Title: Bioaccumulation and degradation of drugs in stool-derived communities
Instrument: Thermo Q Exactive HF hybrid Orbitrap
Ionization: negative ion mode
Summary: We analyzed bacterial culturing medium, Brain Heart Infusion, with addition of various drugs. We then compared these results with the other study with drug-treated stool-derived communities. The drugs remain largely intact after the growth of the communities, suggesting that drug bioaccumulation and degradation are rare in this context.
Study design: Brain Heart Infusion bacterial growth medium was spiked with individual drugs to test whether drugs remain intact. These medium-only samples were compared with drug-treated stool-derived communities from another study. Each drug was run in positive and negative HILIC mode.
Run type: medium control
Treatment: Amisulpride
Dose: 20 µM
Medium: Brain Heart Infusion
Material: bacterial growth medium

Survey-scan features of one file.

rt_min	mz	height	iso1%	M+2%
2.55	358.199	4.8e5	-	-
2.55	272.162	4.5e5	-	-
2.55	370.162	4.5e5	-	-
2.55	223.084	4.4e5	-	-
2.55	201.981	4.0e5	-	-
2.55	483.022	3.9e5	-	-
2.55	297.071	3.1e5	-	-
2.55	489.235	2.7e5	-	-
2.55	270.146	2.4e5	-	-
2.55	209.066	2.3e5	-	-
2.55	512.273	2.3e5	-	-
2.55	314.172	2.2e5	-	-
2.56	381.188	1.1e6	-	-
2.56	131.034	8.5e5	-	-
2.56	356.147	7.8e5	-	-
2.56	415.035	5.4e5	-	-
2.56	316.188	4.7e5	-	-
2.56	305.018	4.2e5	-	-
2.56	242.078	4.1e5	-	-
2.56	569.259	3.6e5	-	-
2.56	369.214	3.1e5	-	-
2.56	327.131	3.1e5	-	-
2.56	443.179	3.1e5	-	-
2.56	338.134	3.0e5	-	-
2.56	90.027	2.9e5	-	-
2.56	341.183	2.8e5	-	-
2.56	95.013	2.5e5	-	-
2.56	256.094	2.0e5	-	-
2.56	89.039	1.8e5	-	-
2.57	411.199	1.4e6	-	-
2.57	284.162	1.2e6	-	-
2.57	338.109	1.1e6	-	-
2.57	124.007	1.1e6	-	-
2.57	77.026	1.1e6	-	-
2.57	77.024	1.1e6	-	-
2.57	602.284	1.1e6	-	-
2.57	129.032	9.9e5	-	-
2.57	185.056	8.4e5	-	-
2.57	347.047	7.8e5	-	-
2.57	170.045	6.9e5	-	-
2.57	399.144	6.4e5	-	-
2.57	201.051	5.1e5	-	-
2.57	127.629	4.7e5	-	-
2.57	128.442	4.7e5	-	-
2.57	202.108	4.4e5	-	-
2.57	114.055	3.8e5	-	-
2.57	626.317	2.7e5	-	-
2.57	393.188	2.5e5	-	-
2.57	104.034	2.5e5	-	-
2.57	284.045	2.4e5	-	-
2.57	143.118	2.3e5	-	-
2.57	357.214	1.9e5	-	-
2.57	184.072	1.8e5	-	-
2.57	349.125	1.5e5	-	-
2.58	385.209	1.4e6	-	-
2.58	251.104	1.3e6	-	-
2.58	346.162	1.3e6	-	-
2.58	188.056	1.3e6	-	-
2.58	144.029	1.1e6	-	-
2.58	249.091	1.1e6	-	-
2.58	217.030	7.9e5	-	-
2.58	173.056	7.8e5	-	-
2.58	216.051	7.5e5	-	-
2.58	193.071	7.3e5	-	-
2.58	132.029	7.3e5	-	-
2.58	332.183	7.3e5	-	-
2.58	371.266	6.3e5	-	-
2.58	329.109	6.2e5	-	-
2.58	176.056	4.2e5	-	-
2.58	204.051	3.9e5	-	-
2.58	126.019	3.8e5	-	-
2.58	262.093	3.5e5	-	-
2.58	218.067	3.3e5	-	-
2.58	445.231	2.8e5	-	-
2.58	421.183	2.7e5	-	-
2.58	415.220	2.7e5	-	-
2.58	498.073	2.1e5	-	-
2.58	200.056	2.0e5	-	-
2.58	328.115	1.4e6	-	-
2.58	177.040	1.3e6	-	-
2.58	293.114	1.2e6	-	-
2.58	115.003	1.0e6	-	-
2.58	354.131	9.7e5	-	-
2.58	279.099	9.2e5	-	-
2.58	246.062	2.9e5	-	-
2.58	117.928	2.9e5	-	-
2.58	352.150	2.6e5	-	-
2.58	222.077	2.3e5	-	-
2.59	440.251	1.3e6	26	-
2.59	85.028	1.3e6	-	-
2.59	129.018	1.2e6	-	-
2.59	175.024	1.2e6	-	-
2.59	344.183	1.2e6	-	-
2.59	186.040	1.1e6	-	-
2.59	191.763	8.7e5	-	-
2.59	112.011	8.2e5	-	-
2.59	190.280	7.9e5	-	-
2.59	280.989	5.8e5	-	-
2.59	259.007	4.4e5	-	-
2.59	470.189	4.3e5	-	-
2.59	317.099	3.6e5	-	-
2.59	162.048	3.1e5	-	-
2.59	111.030	2.6e5	-	-
2.59	192.067	1.9e5	-	-
2.59	99.008	1.3e5	-	-
2.59	301.152	1.4e6	-	-
2.59	666.348	1.1e6	37	-
2.59	583.310	9.9e5	-	-
2.59	205.065	8.2e5	-	-
2.59	228.062	7.2e5	-	-
2.59	275.089	4.8e5	-	-
2.59	264.110	3.9e5	-	-
2.59	405.029	3.7e5	-	-
2.59	335.146	2.9e5	-	-
2.59	371.194	2.1e5	-	-
2.59	273.942	2.1e5	-	-
2.60	353.157	5.8e5	-	-
2.60	774.333	5.7e5	-	-
2.60	292.130	4.5e5	-	-
2.60	128.959	3.5e5	-	-
2.60	132.066	3.2e5	-	-
2.60	343.199	3.0e5	-	-
2.61	447.192	1.2e6	-	-
2.61	640.332	1.1e6	29	-
2.61	302.172	9.5e5	-	-
2.61	576.234	8.8e5	-	-
2.61	704.310	4.6e5	-	-
2.61	435.200	4.3e5	-	-
2.61	159.040	4.1e5	-	-
2.61	241.080	3.0e5	-	-
2.61	146.938	1.5e5	-	-
2.62	188.092	1.3e6	-	-
2.62	351.105	6.1e5	-	-
2.62	261.073	5.2e5	-	-
2.62	286.104	4.5e5	-	-
2.62	129.102	3.6e5	-	-
2.62	283.055	3.2e5	-	-
2.62	407.167	3.2e5	-	-
2.62	153.066	2.7e5	-	-
2.62	385.257	2.0e5	-	-
2.62	60.765	2.0e5	-	-
2.62	472.242	1.8e5	-	-
2.62	333.973	1.7e5	-	-
2.62	60.766	1.6e5	-	-
2.62	431.142	9.5e5	-	-
2.62	185.056	7.8e5	-	-
2.62	475.205	7.6e5	-	-
2.62	329.060	5.1e5	-	-
2.62	64.783	2.9e5	-	-
2.62	64.782	2.9e5	-	-
2.62	250.094	2.8e5	-	-
2.62	406.183	2.7e5	-	-
2.62	185.006	2.5e5	-	-
2.62	373.123	2.1e5	-	-
2.62	141.066	1.9e5	-	-
2.62	312.120	1.6e5	-	-
2.63	854.428	4.2e5	51	-
2.63	433.194	3.3e5	-	-
2.64	331.113	6.2e5	-	-
2.64	275.071	5.7e5	-	-
2.64	576.271	3.1e5	-	-
2.64	277.123	2.4e5	-	-
2.64	190.928	2.2e5	-	-
2.64	327.131	2.0e5	-	-
2.64	364.199	1.9e5	-	-
2.64	327.168	1.9e5	-	-
2.64	395.131	7.1e5	-	-
2.64	355.199	6.7e5	22	-
2.64	435.246	4.2e5	-	-
2.64	242.126	4.0e5	-	-
2.64	187.072	2.9e5	-	-
2.64	474.221	2.0e5	-	-
2.64	372.140	1.9e5	-	-
2.65	315.093	1.2e6	-	-
2.65	436.157	1.0e6	-	-
2.65	191.002	5.9e5	-	-
2.65	171.040	4.3e5	-	-
2.65	353.049	3.8e5	-	-
2.65	415.140	3.2e5	-	-
2.65	215.115	2.7e5	-	-
2.66	227.103	1.5e6	-	-
2.66	412.220	1.4e6	28	-
2.66	156.066	1.4e6	-	-
2.66	438.210	1.2e6	-	-
2.66	229.046	1.2e6	-	-
2.66	278.981	1.1e6	-	-
2.66	281.114	9.7e5	-	-
2.66	209.066	8.8e5	-	-
2.66	387.061	8.7e5	-	-
2.66	130.061	7.9e5	-	-
2.66	354.141	7.7e5	-	-
2.66	383.167	7.3e5	-	-
2.66	187.941	7.2e5	-	-
2.66	424.032	6.6e5	-	-
2.66	131.034	5.9e5	-	-
2.66	314.100	5.5e5	-	-
2.66	205.035	5.4e5	-	-
2.66	144.029	5.4e5	-	-
2.66	163.024	3.9e5	-	-
2.66	89.779	3.8e5	-	-
